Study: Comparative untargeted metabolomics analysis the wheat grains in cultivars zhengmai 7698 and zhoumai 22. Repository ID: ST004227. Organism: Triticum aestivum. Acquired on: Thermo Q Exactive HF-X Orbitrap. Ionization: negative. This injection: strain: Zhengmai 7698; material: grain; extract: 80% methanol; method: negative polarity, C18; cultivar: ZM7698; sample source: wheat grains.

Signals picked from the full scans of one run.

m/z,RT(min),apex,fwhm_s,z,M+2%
535.8690,1.15,2.5e6,4,-,-
299.8753,1.15,2.4e6,6,-,-
263.9176,1.15,2.0e6,5,-,-
473.9259,1.15,2.0e6,4,-,-
376.9102,1.15,1.8e6,5,-,-
342.8550,1.15,1.4e6,5,-,-
341.8573,1.15,1.3e6,5,-,-
289.9492,1.15,1.3e6,5,-,-
537.8670,1.15,1.3e6,4,-,-
455.8381,1.15,1.3e6,4,-,-
303.9121,1.15,1.2e6,5,-,-
588.9042,1.15,1.1e6,4,1,49
116.9850,1.15,1.1e6,6,-,-
390.9163,1.15,1.1e6,5,1,31
586.9062,1.15,1.1e6,4,-,-
437.8651,1.16,2.4e6,5,1,19
418.8915,1.16,2.0e6,5,-,-
389.8867,1.16,1.9e6,6,-,-
294.9459,1.16,1.8e6,5,-,-
360.9410,1.16,1.6e6,5,1,44
436.8671,1.16,1.5e6,4,-,-
310.9015,1.16,1.4e6,5,-,-
375.8948,1.16,1.3e6,6,-,-
146.9224,1.16,1.3e6,7,-,-
322.8867,1.16,1.2e6,5,-,-
374.8967,1.16,1.1e6,6,-,-
297.8783,1.17,5.1e6,6,-,-
304.9081,1.17,3.5e6,6,1,-
323.8846,1.17,2.3e6,5,-,-
470.9039,1.17,2.2e6,5,1,46
278.9075,1.17,1.3e6,5,-,-
188.9886,1.17,1.1e6,6,-,-
203.0043,1.17,1.1e6,7,-,-
373.0590,1.18,1.7e6,2,-,-
120.9537,1.18,1.6e6,7,-,-
538.8895,1.18,1.2e6,2,-,-
178.9771,1.19,8.1e6,2,-,-
206.9723,1.19,6.1e6,3,-,-
259.0787,1.19,4.4e6,3,-,-
424.9081,1.19,4.0e6,2,-,-
